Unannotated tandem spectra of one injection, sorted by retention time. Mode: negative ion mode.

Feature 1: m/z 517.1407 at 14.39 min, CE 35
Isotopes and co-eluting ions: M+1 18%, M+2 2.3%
mz <- c(130.951, 153.845, 173.947, 173.968, 210.264, 234.993, 291.177, 310.050, 413.788, 413.826, 418.414, 483.075, 505.964, 506.363)
intensity <- c(372, 285, 260, 337, 260, 282, 388, 547, 273, 270, 266, 999, 347, 379)

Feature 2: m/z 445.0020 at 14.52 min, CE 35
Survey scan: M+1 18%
mz <- c(203.020)
intensity <- c(999)

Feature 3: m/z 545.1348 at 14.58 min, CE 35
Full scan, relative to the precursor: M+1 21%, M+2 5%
mz <- c(172.111, 172.125, 203.020, 203.047, 220.276, 408.889, 480.205, 480.498, 480.747, 502.511, 517.466, 518.968, 519.219, 542.364)
intensity <- c(335, 360, 999, 287, 334, 334, 321, 984, 421, 621, 338, 351, 989, 611)

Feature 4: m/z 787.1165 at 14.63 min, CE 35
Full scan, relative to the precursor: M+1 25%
mz <- c(482.102, 519.969, 520.351, 520.480, 520.717, 552.740, 559.884, 560.324, 561.202, 562.958, 563.846, 614.752, 673.238, 747.093)
intensity <- c(399, 358, 361, 364, 320, 312, 298, 498, 224, 548, 319, 999, 390, 571)

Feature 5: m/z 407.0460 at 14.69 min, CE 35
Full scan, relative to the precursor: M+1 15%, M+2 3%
mz <- c(129.049, 129.058, 142.000, 188.071, 188.139, 191.008, 228.842, 228.895, 246.973, 259.141, 259.184, 287.188, 287.248, 303.996)
intensity <- c(474, 554, 757, 497, 698, 500, 736, 508, 551, 651, 509, 457, 635, 999)

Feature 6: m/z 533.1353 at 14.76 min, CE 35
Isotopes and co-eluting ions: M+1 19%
mz <- c(341.055, 425.198, 483.079, 483.192, 483.727, 501.017, 502.508, 505.133, 517.719, 518.841, 519.218, 519.716, 520.470, 520.719)
intensity <- c(309, 431, 249, 298, 366, 363, 475, 250, 999, 353, 635, 288, 374, 513)

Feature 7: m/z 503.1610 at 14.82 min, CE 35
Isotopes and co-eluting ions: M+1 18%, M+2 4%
mz <- c(183.953, 252.924, 278.783, 307.090, 307.109, 307.130, 440.230, 477.358, 477.662, 480.354, 480.493, 480.666, 481.134, 484.378)
intensity <- c(337, 336, 355, 415, 439, 403, 325, 425, 388, 434, 999, 405, 947, 395)

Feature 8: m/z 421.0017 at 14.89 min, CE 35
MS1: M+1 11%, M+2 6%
mz <- c(173.009, 191.019, 192.023)
intensity <- c(36, 999, 72)

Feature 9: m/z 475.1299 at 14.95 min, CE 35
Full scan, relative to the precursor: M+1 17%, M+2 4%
mz <- c(134.109, 169.179, 169.185, 197.974, 310.331, 316.191, 349.792, 349.925, 388.983, 389.078, 406.786, 406.899, 466.274, 466.411)
intensity <- c(630, 656, 677, 564, 546, 493, 461, 548, 496, 642, 506, 999, 471, 570)

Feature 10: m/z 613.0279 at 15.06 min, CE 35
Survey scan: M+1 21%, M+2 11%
mz <- c(420.994, 433.961, 479.851, 480.498, 482.109, 517.470, 517.720, 518.721, 520.472, 520.850, 560.330, 560.755, 562.959, 564.140)
intensity <- c(999, 75, 114, 97, 110, 86, 155, 75, 90, 74, 156, 75, 234, 77)

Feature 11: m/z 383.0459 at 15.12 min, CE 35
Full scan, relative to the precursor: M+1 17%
mz <- c(113.871, 120.034, 126.120, 145.067, 145.088, 153.956, 154.068, 171.944, 251.060, 298.004, 308.079, 341.111, 342.138, 350.969)
intensity <- c(543, 689, 473, 433, 429, 524, 786, 448, 593, 439, 430, 999, 717, 477)

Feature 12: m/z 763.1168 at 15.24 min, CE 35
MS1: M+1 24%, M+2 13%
mz <- c(251.260, 450.516, 483.078, 502.519, 516.971, 519.719, 552.768, 560.326, 560.764, 561.201, 562.077, 562.953, 614.187, 747.096)
intensity <- c(402, 626, 450, 500, 571, 530, 999, 978, 530, 616, 766, 784, 816, 910)

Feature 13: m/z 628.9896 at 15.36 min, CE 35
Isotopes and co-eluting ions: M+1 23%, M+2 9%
mz <- c(480.495, 480.671, 480.710, 517.725, 520.344, 520.468, 520.722, 560.323, 560.766, 561.203, 562.803, 562.958, 614.188, 614.749)
intensity <- c(192, 182, 181, 807, 257, 329, 325, 370, 340, 657, 193, 787, 528, 999)

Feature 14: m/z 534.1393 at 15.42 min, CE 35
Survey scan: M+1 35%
mz <- c(361.950, 435.958, 469.488, 480.495, 502.516, 506.091, 510.132, 510.209, 517.221, 517.352, 517.720, 517.971, 520.097, 520.216)
intensity <- c(234, 999, 352, 479, 495, 301, 298, 217, 219, 285, 965, 376, 223, 326)

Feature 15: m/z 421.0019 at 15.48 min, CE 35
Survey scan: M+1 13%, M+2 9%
mz <- c(173.009, 191.020, 192.023)
intensity <- c(31, 999, 64)

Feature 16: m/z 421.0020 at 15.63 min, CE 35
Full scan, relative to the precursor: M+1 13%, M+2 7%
mz <- c(191.020)
intensity <- c(999)

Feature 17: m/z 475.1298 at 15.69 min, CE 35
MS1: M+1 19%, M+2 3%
mz <- c(153.063, 210.955, 322.319, 337.759, 345.399, 361.225, 361.440, 406.220, 409.431, 411.931, 412.921, 456.914, 461.774, 466.502)
intensity <- c(322, 260, 378, 278, 326, 310, 281, 330, 314, 265, 623, 999, 416, 267)

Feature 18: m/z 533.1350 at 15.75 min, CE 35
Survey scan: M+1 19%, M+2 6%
mz <- c(462.852, 480.495, 482.862, 483.072, 483.183, 502.494, 516.977, 517.350, 517.721, 519.017, 519.217, 519.717, 520.341, 520.717)
intensity <- c(168, 434, 239, 250, 160, 339, 297, 351, 999, 178, 408, 303, 390, 290)

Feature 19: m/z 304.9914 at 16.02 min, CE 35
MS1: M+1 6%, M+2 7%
mz <- c(133.014)
intensity <- c(999)

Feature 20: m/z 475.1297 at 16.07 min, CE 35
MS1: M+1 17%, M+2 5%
mz <- c(146.053, 188.071, 197.022, 278.321, 278.348, 290.925, 325.150, 325.176, 360.277, 360.377, 437.695, 467.182)
intensity <- c(341, 849, 406, 577, 628, 942, 999, 490, 437, 717, 563, 935)

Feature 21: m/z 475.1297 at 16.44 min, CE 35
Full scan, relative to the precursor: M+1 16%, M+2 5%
mz <- c(133.119, 152.804, 154.806, 179.811, 183.854, 193.941, 195.882, 204.806, 211.906, 247.808, 268.252, 406.131, 425.137, 425.189)
intensity <- c(566, 560, 590, 735, 611, 746, 632, 872, 565, 759, 723, 774, 572, 999)

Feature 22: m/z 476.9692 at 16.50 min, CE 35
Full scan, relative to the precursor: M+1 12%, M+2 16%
mz <- c(161.136, 167.958, 261.134, 261.203, 296.688, 301.190, 301.248, 304.992, 305.091, 342.928, 342.950, 414.701, 421.821, 421.889)
intensity <- c(84, 46, 61, 41, 44, 44, 50, 999, 45, 55, 209, 47, 52, 42)

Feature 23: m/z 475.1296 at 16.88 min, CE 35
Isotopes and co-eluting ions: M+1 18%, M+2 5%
mz <- c(139.163, 140.848, 163.867, 212.031, 212.052, 219.894, 221.101, 269.025, 269.080, 394.822, 437.028, 447.199, 447.287, 470.063)
intensity <- c(650, 446, 431, 472, 613, 601, 467, 446, 455, 999, 658, 487, 469, 497)

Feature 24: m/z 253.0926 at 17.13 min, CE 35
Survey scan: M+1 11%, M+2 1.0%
mz <- c(58.924, 60.092, 92.938, 92.940, 93.091, 93.095, 94.989, 163.865, 195.041, 202.885, 208.242, 234.045, 234.055, 237.032)
intensity <- c(637, 592, 731, 999, 629, 950, 713, 749, 823, 759, 593, 773, 600, 850)

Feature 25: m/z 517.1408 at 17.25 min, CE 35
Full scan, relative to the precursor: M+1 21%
mz <- c(144.065, 205.188, 213.793, 290.857, 290.917, 290.985, 315.929, 315.988, 425.193, 429.167, 483.724, 498.362, 507.618, 507.809)
intensity <- c(320, 324, 327, 340, 343, 341, 297, 568, 660, 348, 999, 661, 388, 555)

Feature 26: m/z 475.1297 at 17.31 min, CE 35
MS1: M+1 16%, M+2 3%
mz <- c(124.156, 124.165, 157.013, 157.032, 200.984, 201.142, 230.945, 242.127, 272.209, 362.375, 377.269, 377.300, 433.185, 433.241)
intensity <- c(538, 551, 613, 999, 551, 621, 624, 531, 538, 905, 622, 559, 614, 545)

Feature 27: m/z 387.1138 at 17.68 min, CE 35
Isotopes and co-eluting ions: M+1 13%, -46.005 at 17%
mz <- c(341.109)
intensity <- c(999)

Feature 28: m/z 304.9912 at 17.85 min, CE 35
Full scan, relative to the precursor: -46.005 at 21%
mz <- c(133.014, 256.116, 258.978)
intensity <- c(999, 24, 48)

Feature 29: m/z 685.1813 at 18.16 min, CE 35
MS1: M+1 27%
mz <- c(481.139, 517.722, 518.096, 519.216, 520.471, 520.727, 521.117, 539.129, 560.764, 561.202, 563.843, 581.140, 625.168, 667.176)
intensity <- c(292, 512, 234, 262, 264, 214, 484, 360, 233, 430, 226, 339, 234, 999)

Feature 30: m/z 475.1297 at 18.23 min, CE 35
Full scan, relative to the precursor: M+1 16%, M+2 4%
mz <- c(176.786, 202.779, 213.259, 254.113, 256.245, 268.164, 287.776, 290.729, 293.809, 332.760, 332.873, 434.282, 457.779, 459.920)
intensity <- c(581, 436, 516, 836, 654, 564, 999, 475, 555, 505, 432, 596, 487, 582)

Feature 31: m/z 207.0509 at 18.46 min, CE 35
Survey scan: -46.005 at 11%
mz <- c(161.046, 175.025)
intensity <- c(999, 33)

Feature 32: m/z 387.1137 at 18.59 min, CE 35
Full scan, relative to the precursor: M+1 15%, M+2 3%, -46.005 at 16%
mz <- c(341.109)
intensity <- c(999)

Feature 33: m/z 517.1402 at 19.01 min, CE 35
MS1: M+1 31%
mz <- c(153.855, 245.163, 284.757, 291.730, 325.148, 414.056, 425.195, 447.223, 447.267, 480.492, 480.717, 482.106, 482.420, 495.201)
intensity <- c(294, 280, 284, 311, 513, 362, 610, 398, 320, 634, 643, 999, 378, 298)

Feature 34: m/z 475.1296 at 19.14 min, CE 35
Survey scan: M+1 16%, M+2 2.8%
mz <- c(145.960, 145.971, 151.954, 151.981, 154.900, 172.018, 183.086, 183.094, 235.855, 310.800, 343.701, 351.675, 351.700, 423.944)
intensity <- c(878, 953, 776, 762, 805, 894, 717, 664, 942, 999, 663, 745, 873, 865)

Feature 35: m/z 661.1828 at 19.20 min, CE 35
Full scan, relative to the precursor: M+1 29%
mz <- c(325.156, 453.123, 471.136, 480.490, 481.138, 502.513, 513.147, 519.219, 520.349, 562.956, 567.155, 585.170, 614.748, 629.160)
intensity <- c(214, 158, 999, 142, 167, 176, 328, 206, 186, 393, 148, 474, 400, 870)

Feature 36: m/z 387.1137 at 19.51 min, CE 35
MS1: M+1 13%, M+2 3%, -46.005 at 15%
mz <- c(341.109)
intensity <- c(999)

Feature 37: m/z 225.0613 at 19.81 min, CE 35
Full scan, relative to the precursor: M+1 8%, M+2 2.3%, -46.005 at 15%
mz <- c(181.072)
intensity <- c(999)

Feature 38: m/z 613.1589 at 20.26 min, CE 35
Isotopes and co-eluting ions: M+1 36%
mz <- c(325.150, 420.994, 424.104, 425.191, 447.711, 481.138, 482.107, 502.495, 512.302, 517.720, 561.199, 561.635, 563.842, 610.580)
intensity <- c(258, 999, 169, 280, 248, 239, 358, 339, 211, 580, 547, 273, 558, 292)

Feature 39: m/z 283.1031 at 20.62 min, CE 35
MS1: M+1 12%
mz <- c(237.098)
intensity <- c(999)

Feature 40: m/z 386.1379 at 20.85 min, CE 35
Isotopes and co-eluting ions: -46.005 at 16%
mz <- c(339.130, 340.134)
intensity <- c(999, 180)

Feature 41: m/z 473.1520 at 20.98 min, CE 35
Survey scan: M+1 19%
mz <- c(125.913, 125.916, 147.865, 153.164, 157.980, 169.076, 175.836, 302.907, 304.977, 329.073, 339.994, 383.120, 450.425, 450.511)
intensity <- c(121, 102, 102, 96, 160, 96, 145, 185, 103, 143, 102, 999, 100, 244)

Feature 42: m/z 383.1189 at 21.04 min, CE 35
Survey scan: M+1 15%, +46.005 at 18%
mz <- c(96.910, 96.917, 102.991, 107.843, 107.853, 126.880, 139.929, 150.083, 151.015, 151.034, 184.844, 184.852, 327.764, 355.907)
intensity <- c(504, 596, 424, 433, 545, 666, 546, 441, 470, 476, 519, 434, 999, 416)

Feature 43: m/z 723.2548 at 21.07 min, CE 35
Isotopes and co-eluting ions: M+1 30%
mz <- c(325.150, 328.825, 481.784, 517.723, 517.967, 519.219, 520.205, 520.724, 560.325, 563.841, 614.163, 614.746, 615.800, 677.026)
intensity <- c(414, 337, 409, 971, 317, 557, 304, 414, 576, 884, 999, 699, 513, 530)

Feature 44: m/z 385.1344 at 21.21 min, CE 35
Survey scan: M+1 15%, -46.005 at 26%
mz <- c(339.129, 340.134)
intensity <- c(999, 152)

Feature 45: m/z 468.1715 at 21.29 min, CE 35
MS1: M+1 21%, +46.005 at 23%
mz <- c(163.878, 205.174, 221.873, 301.292, 305.013, 320.021, 325.137, 386.100, 386.133, 405.430, 405.665, 412.700, 422.890, 434.969)
intensity <- c(617, 360, 382, 477, 395, 999, 809, 348, 416, 503, 356, 519, 569, 449)

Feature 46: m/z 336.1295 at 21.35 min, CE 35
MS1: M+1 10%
mz <- c(92.036, 92.041, 92.043, 96.902, 96.909, 96.914, 106.932, 107.060, 109.997, 129.172, 132.099, 157.187, 189.799, 325.147)
intensity <- c(580, 466, 464, 495, 687, 618, 442, 565, 408, 466, 886, 471, 559, 999)

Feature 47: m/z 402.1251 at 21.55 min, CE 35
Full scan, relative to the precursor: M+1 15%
mz <- c(119.140, 140.026, 164.002, 164.009, 165.868, 166.088, 240.200, 254.771, 254.786, 292.135, 292.191, 300.359, 301.989, 370.385)
intensity <- c(836, 752, 952, 734, 788, 883, 855, 999, 860, 755, 665, 709, 775, 803)

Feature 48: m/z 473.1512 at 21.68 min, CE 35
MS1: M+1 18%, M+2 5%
mz <- c(125.109, 130.884, 186.940, 186.990, 192.064, 320.241, 335.369, 374.192, 403.055, 403.222, 411.956, 432.438, 446.531, 466.338)
intensity <- c(649, 636, 784, 999, 783, 613, 695, 665, 683, 782, 792, 951, 734, 713)

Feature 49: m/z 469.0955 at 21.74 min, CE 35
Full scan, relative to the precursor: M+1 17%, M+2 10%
mz <- c(127.825, 127.841, 183.863, 205.178, 294.848, 294.944, 327.741, 348.122, 379.697, 384.977, 385.136, 392.961, 423.061, 423.093)
intensity <- c(174, 141, 154, 134, 150, 162, 260, 139, 152, 134, 999, 127, 155, 783)

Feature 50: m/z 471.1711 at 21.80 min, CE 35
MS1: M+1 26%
mz <- c(138.835, 138.974, 139.177, 174.162, 195.196, 237.944, 251.264, 258.249, 371.009, 371.138, 406.003, 450.514, 458.324, 458.534)
intensity <- c(564, 596, 711, 604, 797, 750, 861, 689, 997, 552, 580, 999, 758, 590)

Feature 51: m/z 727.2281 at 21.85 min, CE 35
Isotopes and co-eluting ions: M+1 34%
mz <- c(325.161, 387.094, 449.380, 481.784, 517.354, 517.718, 518.091, 519.216, 520.221, 520.972, 562.957, 563.843, 614.183, 674.487)
intensity <- c(116, 999, 70, 57, 69, 114, 61, 117, 69, 68, 192, 184, 182, 68)

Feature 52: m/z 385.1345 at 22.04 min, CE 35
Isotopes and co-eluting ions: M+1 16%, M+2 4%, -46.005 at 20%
mz <- c(100.891, 123.940, 153.056, 191.109, 203.822, 203.834, 214.120, 214.130, 225.041, 255.796, 267.051, 340.932, 341.109, 341.135)
intensity <- c(40, 59, 839, 46, 52, 55, 49, 43, 282, 47, 205, 41, 999, 448)

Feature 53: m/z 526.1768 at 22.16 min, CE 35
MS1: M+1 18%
mz <- c(177.893, 205.222, 394.056, 395.451, 482.073, 483.737, 517.967, 519.716, 519.964, 520.340, 520.469, 520.723, 520.848, 521.516)
intensity <- c(168, 178, 999, 254, 747, 262, 233, 437, 171, 335, 342, 376, 184, 247)

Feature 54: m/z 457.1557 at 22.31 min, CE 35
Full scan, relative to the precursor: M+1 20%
mz <- c(141.014, 151.993, 153.992, 171.186, 219.822, 225.922, 247.000, 402.699, 402.974, 413.394, 425.200, 433.719, 434.025, 453.346)
intensity <- c(448, 464, 398, 357, 358, 411, 433, 655, 787, 433, 999, 382, 468, 561)

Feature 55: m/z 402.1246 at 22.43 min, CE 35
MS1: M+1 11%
mz <- c(104.143, 113.903, 162.843, 165.115, 177.915, 240.955, 240.979, 262.743, 262.806, 321.321, 325.172, 330.348, 365.008, 394.791)
intensity <- c(548, 494, 507, 595, 552, 575, 482, 528, 482, 476, 999, 564, 600, 593)

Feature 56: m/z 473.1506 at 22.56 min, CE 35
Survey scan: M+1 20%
mz <- c(128.122, 130.101, 190.147, 219.810, 219.873, 220.945, 220.969, 324.086, 324.132, 376.221, 400.675, 400.757, 430.103, 430.455)
intensity <- c(462, 882, 999, 475, 457, 654, 461, 539, 607, 518, 717, 661, 471, 478)

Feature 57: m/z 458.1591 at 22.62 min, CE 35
mz <- c(122.900, 137.986, 153.908, 177.117, 177.127, 221.989, 272.955, 318.063, 325.166, 346.241, 394.835, 443.321, 450.503, 450.543)
intensity <- c(628, 434, 637, 468, 673, 410, 535, 429, 999, 427, 899, 859, 986, 427)

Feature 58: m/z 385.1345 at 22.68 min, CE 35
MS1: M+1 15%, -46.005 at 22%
mz <- c(119.160, 153.056, 155.031, 172.205, 205.963, 225.041, 226.288, 230.752, 267.021, 267.050, 273.015, 273.034, 341.109, 341.135)
intensity <- c(23, 312, 30, 29, 25, 77, 36, 25, 25, 79, 24, 40, 999, 399)

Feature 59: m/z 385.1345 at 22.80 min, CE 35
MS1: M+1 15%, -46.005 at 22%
mz <- c(339.129, 340.133)
intensity <- c(999, 98)

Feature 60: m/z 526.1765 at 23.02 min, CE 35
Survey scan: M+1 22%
mz <- c(325.168, 394.056, 405.268, 481.134, 482.005, 482.074, 517.360, 517.515, 517.723, 518.104, 518.602, 519.964, 520.339, 520.471)
intensity <- c(299, 557, 234, 285, 158, 540, 167, 166, 999, 173, 199, 186, 223, 339)

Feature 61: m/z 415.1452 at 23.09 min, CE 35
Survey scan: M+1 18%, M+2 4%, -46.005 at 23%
mz <- c(369.141)
intensity <- c(999)

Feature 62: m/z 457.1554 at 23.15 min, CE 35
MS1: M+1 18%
mz <- c(131.085, 143.947, 149.883, 154.071, 173.976, 177.943, 182.902, 209.895, 269.802, 281.138, 395.681, 395.702, 410.436, 410.479)
intensity <- c(628, 604, 999, 679, 696, 886, 818, 804, 800, 862, 655, 715, 754, 712)

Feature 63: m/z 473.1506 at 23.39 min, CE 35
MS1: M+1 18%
mz <- c(122.969, 153.153, 187.772, 213.789, 218.786, 325.162, 325.265, 362.709, 362.813, 363.819, 425.211, 466.695, 467.460)
intensity <- c(446, 329, 475, 335, 393, 999, 388, 323, 342, 348, 969, 334, 494)

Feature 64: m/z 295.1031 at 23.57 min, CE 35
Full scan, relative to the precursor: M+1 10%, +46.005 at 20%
mz <- c(74.921, 78.083, 78.092, 89.029, 89.038, 116.134, 116.143, 139.026, 139.039, 144.882, 147.180, 164.951, 180.117, 194.007)
intensity <- c(527, 540, 707, 500, 486, 547, 908, 553, 657, 542, 490, 714, 479, 999)

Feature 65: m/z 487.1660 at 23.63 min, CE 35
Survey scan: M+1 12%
mz <- c(138.966, 154.869, 166.835, 206.200, 225.226, 265.740, 285.746, 365.719, 394.108, 480.497, 480.713, 480.802, 481.957, 481.994)
intensity <- c(403, 313, 711, 315, 311, 349, 577, 824, 332, 999, 497, 375, 476, 488)

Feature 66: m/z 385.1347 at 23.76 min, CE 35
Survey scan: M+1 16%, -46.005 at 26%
mz <- c(339.130)
intensity <- c(999)

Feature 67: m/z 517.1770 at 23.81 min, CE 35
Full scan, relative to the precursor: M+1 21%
mz <- c(170.983, 219.884, 219.935, 240.226, 241.742, 347.407, 393.057, 425.786, 480.493, 481.141, 482.901, 483.075, 502.546, 515.577)
intensity <- c(309, 354, 273, 234, 225, 251, 306, 325, 710, 683, 303, 999, 456, 237)

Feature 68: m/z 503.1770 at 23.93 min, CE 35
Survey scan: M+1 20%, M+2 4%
mz <- c(187.993, 188.022, 200.054, 230.968, 290.110, 409.156, 410.763, 419.456, 449.791, 451.510, 480.498, 482.867, 483.078, 488.895)
intensity <- c(366, 501, 347, 497, 475, 353, 701, 347, 559, 507, 993, 999, 819, 414)

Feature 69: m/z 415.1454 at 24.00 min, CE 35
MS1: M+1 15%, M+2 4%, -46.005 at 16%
mz <- c(369.140)
intensity <- c(999)

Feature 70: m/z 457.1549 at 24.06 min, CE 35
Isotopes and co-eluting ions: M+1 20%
mz <- c(177.106, 177.986, 178.191, 184.048, 184.105, 184.116, 234.289, 334.770, 341.109, 379.833, 381.449, 411.156, 441.717, 445.118)
intensity <- c(26, 26, 39, 29, 30, 26, 25, 53, 999, 31, 32, 75, 34, 28)

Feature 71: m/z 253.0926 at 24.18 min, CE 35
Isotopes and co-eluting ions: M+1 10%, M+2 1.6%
mz <- c(63.079, 72.089, 78.974, 80.109, 87.091, 90.967, 98.037, 101.089, 122.015, 158.196, 162.082, 187.059, 215.774, 238.177)
intensity <- c(499, 824, 692, 731, 764, 999, 681, 526, 657, 724, 618, 542, 628, 575)

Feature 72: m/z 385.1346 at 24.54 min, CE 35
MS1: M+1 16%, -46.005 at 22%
mz <- c(339.130, 340.133)
intensity <- c(999, 37)

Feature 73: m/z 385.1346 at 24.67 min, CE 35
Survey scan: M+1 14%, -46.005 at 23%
mz <- c(339.130)
intensity <- c(999)

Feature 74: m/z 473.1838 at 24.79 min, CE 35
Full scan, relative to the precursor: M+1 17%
mz <- c(125.968, 135.039, 229.891, 327.744, 363.835, 363.887, 364.095, 382.233, 394.844, 425.508, 453.920, 460.665, 460.830, 460.939)
intensity <- c(741, 516, 589, 999, 510, 591, 439, 457, 956, 482, 759, 445, 495, 437)

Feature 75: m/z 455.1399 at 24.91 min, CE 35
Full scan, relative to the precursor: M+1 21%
mz <- c(139.893, 141.086, 173.998, 198.911, 216.993, 251.844, 251.907, 287.295, 380.351, 440.720, 448.915)
intensity <- c(457, 502, 398, 573, 431, 673, 463, 499, 387, 502, 999)

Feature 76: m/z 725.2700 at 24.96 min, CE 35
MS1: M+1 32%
mz <- c(461.842, 481.791, 516.974, 517.720, 518.091, 518.843, 520.478, 520.717, 560.329, 561.200, 561.795, 612.650, 614.746, 677.037)
intensity <- c(294, 490, 355, 763, 482, 291, 429, 480, 571, 999, 336, 832, 580, 705)

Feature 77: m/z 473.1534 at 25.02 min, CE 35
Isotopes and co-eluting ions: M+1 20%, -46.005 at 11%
mz <- c(133.089, 133.118, 139.061, 139.078, 150.163, 150.167, 199.025, 199.036, 226.183, 263.107, 279.930, 279.976, 286.717, 427.183)
intensity <- c(318, 187, 273, 195, 230, 203, 200, 313, 248, 216, 248, 299, 180, 999)

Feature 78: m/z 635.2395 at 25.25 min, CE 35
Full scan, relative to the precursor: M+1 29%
mz <- c(200.129, 325.163, 381.307, 510.755, 516.974, 517.720, 517.964, 518.093, 520.470, 540.594, 560.329, 561.198, 562.951, 614.754)
intensity <- c(194, 303, 198, 193, 382, 999, 343, 312, 323, 261, 665, 921, 308, 468)

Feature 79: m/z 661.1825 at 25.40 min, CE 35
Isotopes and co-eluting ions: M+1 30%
mz <- c(480.496, 502.521, 516.976, 517.721, 517.973, 519.218, 520.471, 520.725, 560.331, 561.204, 562.959, 563.841, 614.196, 614.747)
intensity <- c(334, 371, 420, 999, 401, 593, 373, 424, 583, 731, 799, 763, 753, 675)

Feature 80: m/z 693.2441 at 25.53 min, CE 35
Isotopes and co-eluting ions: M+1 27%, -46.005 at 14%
mz <- c(295.103, 394.833, 397.136, 517.724, 518.101, 518.715, 520.222, 561.201, 562.079, 562.959, 610.569, 614.750, 675.764, 677.032)
intensity <- c(256, 208, 999, 299, 176, 159, 148, 408, 166, 420, 177, 456, 226, 225)

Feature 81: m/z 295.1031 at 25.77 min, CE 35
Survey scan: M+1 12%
mz <- c(251.113)
intensity <- c(999)

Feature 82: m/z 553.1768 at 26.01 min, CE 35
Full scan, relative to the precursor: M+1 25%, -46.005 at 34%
mz <- c(250.832, 399.137, 425.190, 450.509, 492.210, 502.516, 516.982, 517.350, 517.722, 518.601, 520.718, 520.967, 529.890, 536.327)
intensity <- c(372, 500, 403, 397, 395, 647, 427, 579, 999, 354, 486, 569, 349, 431)

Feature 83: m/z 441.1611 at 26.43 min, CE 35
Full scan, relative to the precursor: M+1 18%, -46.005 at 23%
mz <- c(395.156)
intensity <- c(999)

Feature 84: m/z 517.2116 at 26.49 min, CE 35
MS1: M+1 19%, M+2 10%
mz <- c(161.128, 176.819, 176.825, 176.863, 176.880, 215.971, 261.302, 315.752, 374.661, 415.089, 415.286, 432.015, 432.219, 472.149)
intensity <- c(999, 546, 511, 485, 442, 615, 988, 855, 463, 718, 706, 727, 518, 665)

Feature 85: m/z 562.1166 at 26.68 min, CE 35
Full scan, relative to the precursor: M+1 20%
mz <- c(225.017, 323.029, 336.060, 390.069, 408.071, 432.080, 433.067, 450.093, 451.076, 516.976, 517.722, 518.843, 519.115, 519.594)
intensity <- c(530, 240, 399, 80, 60, 120, 130, 865, 999, 146, 176, 84, 714, 55)

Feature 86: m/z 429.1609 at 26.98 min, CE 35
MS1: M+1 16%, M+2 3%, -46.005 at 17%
mz <- c(383.156)
intensity <- c(999)

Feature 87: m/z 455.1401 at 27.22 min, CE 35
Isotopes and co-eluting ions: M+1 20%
mz <- c(130.080, 130.087, 137.174, 142.156, 150.852, 154.865, 239.248, 339.129, 346.935, 347.183, 349.355, 382.749, 420.235, 420.261)
intensity <- c(628, 539, 561, 568, 535, 676, 549, 999, 629, 569, 517, 855, 517, 522)

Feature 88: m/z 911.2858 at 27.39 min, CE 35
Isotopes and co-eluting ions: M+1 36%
mz <- c(480.496, 481.139, 483.728, 516.976, 517.352, 517.724, 520.352, 562.961, 563.844, 612.651, 614.745, 673.222, 674.493, 750.215)
intensity <- c(468, 429, 577, 851, 335, 755, 332, 724, 525, 519, 999, 375, 355, 823)

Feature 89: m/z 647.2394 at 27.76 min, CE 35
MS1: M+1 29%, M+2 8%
mz <- c(325.174, 449.666, 483.728, 515.715, 516.744, 516.975, 517.726, 519.218, 525.128, 560.328, 560.765, 561.940, 562.960, 582.495)
intensity <- c(300, 308, 418, 187, 203, 708, 478, 999, 327, 499, 314, 173, 706, 184)

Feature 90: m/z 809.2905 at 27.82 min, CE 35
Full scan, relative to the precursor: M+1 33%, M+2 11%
mz <- c(479.855, 499.698, 516.984, 517.724, 561.195, 562.075, 562.953, 571.520, 610.576, 614.215, 614.743, 747.101, 750.216, 789.695)
intensity <- c(553, 320, 545, 999, 386, 944, 650, 336, 535, 590, 848, 306, 880, 497)

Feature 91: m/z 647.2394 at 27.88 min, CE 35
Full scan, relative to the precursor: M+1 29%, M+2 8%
mz <- c(353.144, 481.139, 483.076, 483.727, 504.273, 516.359, 516.978, 517.725, 520.345, 561.207, 561.637, 562.082, 614.746, 615.799)
intensity <- c(636, 744, 676, 637, 365, 356, 944, 992, 384, 751, 354, 982, 999, 487)

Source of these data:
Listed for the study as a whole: Petroselinum crispum, blank sample
MS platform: LTQ-FT (Thermo Fisher Scientific)
Run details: organism: Petroselinum crispum; cultivar: Paramount; tissue: shoot; treatment: cultivation shelf grown
Project: LC-MS analysis of parsley
